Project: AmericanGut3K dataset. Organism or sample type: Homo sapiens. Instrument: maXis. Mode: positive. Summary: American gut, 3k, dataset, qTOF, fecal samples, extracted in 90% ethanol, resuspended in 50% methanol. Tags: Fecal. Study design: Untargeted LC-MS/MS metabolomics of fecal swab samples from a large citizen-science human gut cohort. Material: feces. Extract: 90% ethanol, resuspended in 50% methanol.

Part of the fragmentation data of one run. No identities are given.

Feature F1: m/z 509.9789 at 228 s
       m/e   Relative
  215.1281       1.00
   89.0582       0.64
  133.0856       0.62
  177.1107       0.38
  221.1423       0.30
  497.2930       0.17
  124.0800       0.17
  254.1396       0.17
  265.1681       0.13
  232.1311       0.13

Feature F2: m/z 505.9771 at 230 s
       m/e   Relative
  133.0858       1.00
   89.0595       0.96
  177.1118       0.59
  124.0816       0.44
  221.1381       0.44
  102.0684       0.38
  146.0924       0.28
  164.1062       0.25
  155.0977       0.22
  267.1057       0.19

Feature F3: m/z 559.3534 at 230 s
       m/e   Relative
  215.1283       1.00
  523.3108       0.18
  541.3229       0.17
  559.3546       0.13
  303.1809       0.11
  259.1545       0.10
  133.0852       0.08
  216.1320       0.07
  542.3230       0.07
   89.0604       0.06

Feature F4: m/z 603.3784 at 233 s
       m/e   Relative
  215.1284       1.00
  603.3756       0.22
  585.3482       0.15
  259.1542       0.13
  216.1320       0.13
  303.1792       0.13
  567.3395       0.12
  133.0857       0.12
  568.3409       0.07
  347.2084       0.06

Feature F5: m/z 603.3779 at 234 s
       m/e   Relative
  215.1284       1.00
  603.3789       0.18
  585.3479       0.16
  216.1311       0.12
  567.3370       0.12
  259.1544       0.12
  303.1798       0.10
   89.0583       0.08
  133.0862       0.08
  586.3506       0.06

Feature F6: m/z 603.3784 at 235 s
       m/e   Relative
  215.1284       1.00
  603.3796       0.26
  303.1795       0.16
  585.3487       0.16
  259.1526       0.15
  567.3378       0.14
   89.0590       0.11
  216.1325       0.11
  197.1194       0.07
  133.0855       0.06

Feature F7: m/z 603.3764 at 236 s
       m/e   Relative
  215.1281       1.00
  133.0853       0.21
   89.0593       0.20
  603.3792       0.18
  567.3386       0.14
  303.1798       0.14
  585.3425       0.14
  259.1524       0.11
  216.1329       0.10
  586.3523       0.06

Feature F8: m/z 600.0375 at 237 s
       m/e   Relative
  215.1284       1.00
  133.0848       0.69
   89.0593       0.43
  177.1117       0.29
  259.1543       0.21
  155.0986       0.17
  585.3492       0.13
  287.1689       0.11
  102.0671       0.11
  216.1316       0.10

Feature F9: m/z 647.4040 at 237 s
       m/e   Relative
  215.1282       1.00
  647.4062       0.22
  259.1541       0.14
  303.1805       0.14
  216.1310       0.12
  629.3780       0.11
  133.0852       0.11
  611.3641       0.10
   89.0594       0.09
  197.1177       0.05

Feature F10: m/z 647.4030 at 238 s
       m/e   Relative
  215.1280       1.00
  647.4037       0.31
  216.1335       0.14
  133.0853       0.14
   89.0589       0.14
  303.1812       0.13
  259.1559       0.10
  629.3741       0.09
  611.3680       0.09
  630.3780       0.08

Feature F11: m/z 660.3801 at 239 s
       m/e   Relative
  215.1277       1.00
  660.3821       0.70
  133.0854       0.34
   89.0565       0.27
  658.7122       0.23
  651.0522       0.20
  186.1201       0.18
  132.1087       0.18
  254.1454       0.18
  424.8936       0.18

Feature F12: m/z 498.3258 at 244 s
       m/e   Relative
  199.1337       1.00
  498.3261       0.31
  463.2916       0.15
  200.1367       0.14
  464.2884       0.12
  146.0942       0.07
  133.0826       0.05
  287.1895       0.05
  119.0859       0.05
  187.1477       0.04

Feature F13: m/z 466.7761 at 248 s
       m/e   Relative
  215.1270       1.00
  449.2560       0.26
   89.0574       0.22
  383.2198       0.20
  125.0956       0.14
  177.1140       0.13
  189.1122       0.13
   97.0991       0.13
  197.1176       0.13
  221.1397       0.13

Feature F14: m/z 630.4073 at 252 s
       m/e   Relative
  199.1329       1.00
  630.4052       0.46
  200.1350       0.10
  595.3600       0.10
  177.1134       0.07
  133.0835       0.07
   89.0585       0.06
   87.0431       0.04
  596.3712       0.04
  221.1328       0.04

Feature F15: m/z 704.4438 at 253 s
       m/e   Relative
  229.1449       1.00
  704.4485       0.70
  317.1953       0.29
  211.1362       0.19
  273.1686       0.19
  669.4000       0.14
  688.4391       0.13
  687.4329       0.12
  133.0845       0.12
   89.0573       0.09

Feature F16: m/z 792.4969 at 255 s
       m/e   Relative
  229.1438       1.00
  792.4943       0.65
  255.1626       0.22
  133.0884       0.19
  113.0960       0.11
  215.0929       0.11
  493.3015       0.10
  521.3187       0.10
  692.8360       0.10
  317.1935       0.10

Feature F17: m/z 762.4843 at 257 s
       m/e   Relative
  199.1332       1.00
  762.4852       0.85
  200.1361       0.14
  133.0833       0.11
  717.1146       0.11
  107.0717       0.10
  728.4572       0.09
  760.4731       0.08
  245.1714       0.08
  699.1815       0.08

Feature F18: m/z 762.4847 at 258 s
       m/e   Relative
  199.1340       1.00
  762.4783       0.56
  133.0871       0.18
   89.0575       0.13
  759.9375       0.10
  226.8129       0.08
  200.1422       0.07
  759.4039       0.07
  109.1047       0.07
  345.1429       0.06

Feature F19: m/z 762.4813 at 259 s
       m/e   Relative
  199.1327       1.00
  762.4865       0.44
   89.0585       0.12
  431.2440       0.10
   87.0424       0.07
  200.1324       0.07
  727.4744       0.07
  133.0865       0.06
  715.1957       0.06
  742.7856       0.06

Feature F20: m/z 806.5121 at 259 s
       m/e   Relative
  199.1333       1.00
  806.5034       0.54
  200.1342       0.28
  133.0896       0.12
  441.1460       0.12
  166.0901       0.10
  243.1591       0.10
  155.1101       0.10
  193.1320       0.09
  285.1743       0.09

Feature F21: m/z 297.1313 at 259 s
       m/e   Relative
  297.1329       1.00
   95.0856       0.18
  107.0506       0.16
  237.0983       0.12
  272.1803       0.12
  235.1668       0.10
  123.0735       0.10
  295.0514       0.10
  261.2261       0.09
  189.0902       0.09

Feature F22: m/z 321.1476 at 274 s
       m/e   Relative
  321.1456       1.00
  133.0995       0.11
  150.0631       0.11
  177.1268       0.10
  113.1334       0.10
  121.0585       0.10
  255.1170       0.09
  260.1470       0.09
  258.1039       0.08
  105.0134       0.08

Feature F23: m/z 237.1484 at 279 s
       m/e   Relative
  237.1471       1.00
  177.1281       0.46
  212.8744       0.46
  139.0352       0.45
  115.0551       0.39
  134.0720       0.38
  181.1592       0.36
  120.0793       0.35
   81.0700       0.32
  223.0507       0.30

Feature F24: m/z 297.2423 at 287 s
       m/e   Relative
  279.2267       1.00
  280.2398       0.86
  153.1315       0.82
  295.1454       0.56
  127.1142       0.53
  199.0742       0.53
  139.1158       0.51
  203.1295       0.50
   95.0834       0.49
  147.1151       0.49

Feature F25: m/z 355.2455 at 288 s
       m/e   Relative
  355.2477       1.00
   91.0527       0.06
  213.0754       0.05
  336.9233       0.05
  171.1163       0.05
  149.0441       0.05
  319.2238       0.05
  137.0543       0.05
  353.0811       0.05
  195.0787       0.05

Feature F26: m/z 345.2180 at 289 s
       m/e   Relative
  345.2224       1.00
  285.1995       0.21
  284.1981       0.20
  206.0679       0.20
  286.1979       0.19
  219.0753       0.17
  146.0600       0.12
  172.0766       0.10
  200.0897       0.10
  170.0639       0.10

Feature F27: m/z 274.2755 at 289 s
       m/e   Relative
  274.2758       1.00
  171.1390       0.27
  256.2622       0.04
  227.2477       0.03
  133.1141       0.03
  194.0800       0.03
  131.0827       0.03
  213.9489       0.03
  106.0914       0.03
  250.7785       0.03

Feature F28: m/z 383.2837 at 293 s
       m/e   Relative
  171.1382       1.00
  365.2533       0.15
  172.1417       0.13
  366.2578       0.03

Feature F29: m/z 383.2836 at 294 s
       m/e   Relative
  171.1383       1.00
  365.2539       0.16
  172.1416       0.11
  366.2555       0.04

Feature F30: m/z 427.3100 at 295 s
       m/e   Relative
  171.1381       1.00
  409.2801       0.19
  172.1419       0.12
  410.2840       0.04
  133.0861       0.02
